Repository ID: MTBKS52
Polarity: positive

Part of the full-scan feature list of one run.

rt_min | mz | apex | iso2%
7.89 | 156.968 | 1.5e1 | -
7.90 | 111.988 | 1.7e1 | -
7.91 | 602.302 | 8.7e1 | -
7.91 | 617.176 | 2.5e1 | -
7.92 | 680.212 | 6.2e1 | -
7.92 | 681.201 | 2.9e1 | -
7.93 | 505.242 | 8.3e1 | -
7.93 | 258.219 | 4.4e1 | -
7.93 | 683.214 | 2.3e1 | -
7.93 | 293.197 | 1.9e1 | -
7.94 | 1186.549 | 4.5e1 | -
7.94 | 249.046 | 3.0e1 | -
7.95 | 1191.500 | 2.9e1 | -
7.95 | 231.043 | 2.4e1 | -
7.95 | 1169.515 | 1.8e1 | -
7.95 | 319.251 | 1.7e1 | -
7.96 | 511.233 | 5.1e1 | -
7.96 | 609.245 | 4.5e1 | -
7.96 | 1223.432 | 4.1e1 | -
7.96 | 273.212 | 3.6e1 | -
7.97 | 565.258 | 6.7e1 | -
7.97 | 112.017 | 3.6e1 | -
7.97 | 110.022 | 2.1e1 | -
7.98 | 299.223 | 8.1e1 | -
7.98 | 636.173 | 6.8e1 | -
7.98 | 529.236 | 4.6e1 | -
7.98 | 486.254 | 2.8e1 | -
7.99 | 130.009 | 2.5e1 | -
8.04 | 567.278 | 2.8e1 | -
8.04 | 111.987 | 1.8e1 | -
8.05 | 283.229 | 1.9e1 | -
8.05 | 154.988 | 1.8e1 | -
8.06 | 128.955 | 4.5e1 | -
8.06 | 115.963 | 1.6e1 | -
8.07 | 141.964 | 4.1e1 | -
8.07 | 257.210 | 2.6e1 | -
8.07 | 679.208 | 1.8e1 | -
8.08 | 130.969 | 5.6e1 | -
8.08 | 112.019 | 4.7e1 | -
8.08 | 100.513 | 1.6e1 | -
8.11 | 1461.677 | 2.3e1 | -
8.12 | 128.954 | 5.0e1 | -
8.12 | 154.994 | 2.0e1 | -
8.14 | 149.023 | 3.8e1 | -
8.15 | 182.972 | 1.5e1 | -
8.16 | 110.019 | 2.6e1 | -
8.17 | 141.961 | 4.1e1 | -
8.18 | 186.957 | 4.3e1 | -
8.18 | 100.512 | 1.9e1 | -
8.19 | 112.961 | 1.6e1 | -
8.19 | 154.991 | 1.5e1 | -
8.21 | 130.010 | 2.2e1 | -
8.22 | 139.987 | 2.2e1 | -
8.23 | 113.970 | 5.2e1 | -
8.23 | 228.190 | 4.4e1 | -
8.24 | 186.952 | 3.8e1 | -
8.25 | 158.004 | 3.2e1 | -
8.25 | 115.970 | 2.2e1 | -
8.26 | 169.976 | 1.9e1 | -
8.29 | 228.192 | 6.2e1 | -
8.30 | 193.157 | 1.6e1 | -
8.30 | 250.169 | 2.7e1 | -
8.30 | 111.989 | 1.8e1 | -
8.31 | 141.964 | 4.1e1 | -
8.33 | 113.967 | 6.7e1 | -
8.39 | 154.977 | 1.8e1 | -
8.40 | 353.209 | 2.2e1 | -
8.40 | 139.993 | 1.8e1 | -
8.41 | 130.968 | 5.8e1 | -
8.41 | 186.956 | 4.8e1 | -
8.41 | 112.962 | 1.8e1 | -
8.44 | 141.958 | 3.7e1 | -
8.45 | 547.249 | 2.1e1 | -
8.47 | 112.966 | 1.6e1 | -
8.49 | 111.988 | 2.1e1 | -
8.51 | 113.965 | 5.1e1 | -
8.53 | 130.971 | 4.5e1 | -
8.53 | 497.280 | 1.9e1 | -
8.54 | 159.963 | 1.6e1 | -
8.56 | 241.878 | 1.9e1 | -
8.57 | 115.971 | 1.9e1 | -
8.58 | 186.953 | 4.7e1 | -
8.59 | 182.978 | 1.6e1 | -
8.60 | 141.962 | 4.3e1 | -
8.62 | 158.001 | 3.9e1 | -
8.62 | 100.513 | 2.0e1 | -
8.62 | 503.211 | 1.6e1 | -
8.65 | 113.967 | 6.2e1 | -
8.66 | 115.973 | 2.0e1 | -
8.67 | 265.097 | 6.3e1 | -
8.67 | 128.954 | 5.4e1 | -
8.68 | 111.987 | 2.2e1 | -
8.70 | 130.015 | 1.7e1 | -
8.71 | 112.962 | 1.8e1 | -
8.72 | 536.299 | 3.5e1 | -
8.73 | 139.991 | 2.0e1 | -
8.73 | 115.967 | 1.9e1 | -
8.74 | 186.954 | 4.3e1 | -
8.78 | 536.292 | 2.3e1 | -
8.80 | 110.021 | 2.9e1 | -
8.81 | 139.989 | 1.9e1 | -
8.82 | 112.519 | 1.6e1 | -
8.84 | 130.011 | 2.1e1 | -
8.86 | 141.960 | 4.8e1 | -
8.86 | 169.976 | 1.7e1 | -
8.91 | 275.191 | 6.2e1 | -
8.92 | 288.277 | 2.3e1 | -
8.92 | 102.019 | 2.0e1 | -
8.93 | 158.002 | 3.1e1 | -
8.93 | 130.008 | 2.1e1 | -
8.95 | 111.985 | 1.8e1 | -
8.96 | 186.957 | 4.4e1 | -
8.96 | 186.953 | 4.9e1 | -
9.00 | 130.970 | 5.8e1 | -
9.05 | 182.971 | 1.7e1 | -
9.08 | 139.991 | 2.3e1 | -
9.10 | 826.190 | 3.4e1 | -
9.10 | 366.020 | 2.6e1 | -
9.10 | 489.074 | 2.3e1 | -
9.10 | 149.021 | 1.6e1 | -
9.11 | 486.063 | 5.6e1 | -
9.11 | 369.148 | 4.5e1 | -
9.11 | 489.205 | 3.3e1 | -
9.11 | 127.042 | 1.6e1 | -
9.12 | 791.312 | 5.1e1 | -
9.12 | 281.090 | 5.0e1 | -
9.12 | 147.065 | 2.6e1 | -
9.12 | 811.232 | 1.9e1 | -
9.12 | 425.109 | 5.6e1 | -
9.12 | 405.188 | 5.4e1 | -
9.12 | 487.071 | 3.7e1 | -
9.12 | 323.024 | 1.6e1 | -
9.13 | 111.986 | 2.2e1 | -
9.13 | 182.967 | 1.7e1 | -
9.14 | 419.198 | 4.4e1 | -
9.14 | 119.051 | 1.6e1 | -
9.15 | 288.278 | 7.1e1 | -
9.15 | 102.019 | 2.2e1 | -
9.16 | 391.266 | 2.7e1 | -
9.18 | 154.990 | 2.0e1 | -
9.20 | 288.274 | 5.7e1 | -
9.21 | 169.977 | 1.6e1 | -
9.22 | 128.953 | 4.5e1 | -
9.22 | 141.961 | 4.2e1 | -
9.22 | 130.012 | 2.0e1 | -
9.25 | 100.513 | 2.1e1 | -
9.27 | 111.521 | 1.6e1 | -
9.28 | 115.969 | 2.5e1 | -
9.31 | 113.968 | 5.5e1 | -
9.35 | 158.004 | 3.1e1 | -
9.37 | 186.953 | 3.9e1 | -
9.38 | 139.991 | 2.4e1 | -
9.41 | 288.276 | 2.4e1 | -
9.42 | 110.020 | 3.4e1 | -
9.44 | 158.001 | 4.1e1 | -
9.44 | 139.986 | 2.7e1 | -
9.45 | 113.970 | 5.3e1 | -
9.46 | 128.955 | 4.4e1 | -
9.46 | 130.009 | 1.8e1 | -
9.49 | 111.987 | 2.1e1 | -
9.49 | 102.018 | 1.5e1 | -
9.51 | 115.971 | 1.6e1 | -
9.53 | 304.273 | 2.1e1 | -
9.54 | 186.956 | 3.8e1 | -
9.58 | 100.515 | 2.9e1 | -
9.59 | 169.980 | 1.6e1 | -
9.61 | 141.960 | 3.7e1 | -
9.61 | 139.993 | 2.0e1 | -
9.61 | 111.523 | 2.0e1 | -
9.63 | 115.967 | 1.8e1 | -
9.64 | 130.012 | 2.2e1 | -
9.65 | 130.969 | 4.6e1 | -
9.67 | 128.952 | 3.7e1 | -
9.67 | 186.955 | 3.8e1 | -
9.67 | 154.985 | 1.8e1 | -
9.73 | 141.965 | 4.6e1 | -
9.73 | 128.955 | 4.3e1 | -
9.73 | 293.202 | 3.4e1 | -
9.75 | 139.989 | 2.1e1 | -
9.76 | 143.964 | 1.6e1 | -
9.78 | 111.986 | 2.1e1 | -
9.79 | 943.834 | 2.8e1 | -
9.80 | 1179.282 | 3.6e1 | -
9.80 | 944.616 | 1.7e1 | -
9.80 | 1180.007 | 1.6e1 | -
9.81 | 1191.505 | 2.3e1 | -
9.81 | 944.206 | 1.6e1 | -
9.82 | 944.005 | 2.4e1 | -
9.82 | 154.991 | 2.3e1 | -
9.83 | 111.521 | 2.1e1 | -
9.83 | 943.620 | 2.1e1 | -
9.83 | 944.234 | 1.9e1 | -
9.83 | 186.956 | 3.5e1 | -
9.83 | 953.419 | 2.7e1 | -
9.83 | 110.019 | 1.9e1 | -
9.84 | 113.967 | 5.5e1 | -
9.84 | 128.952 | 3.6e1 | -
9.86 | 275.185 | 2.3e1 | -
9.87 | 100.515 | 1.9e1 | -
9.91 | 139.993 | 2.6e1 | -
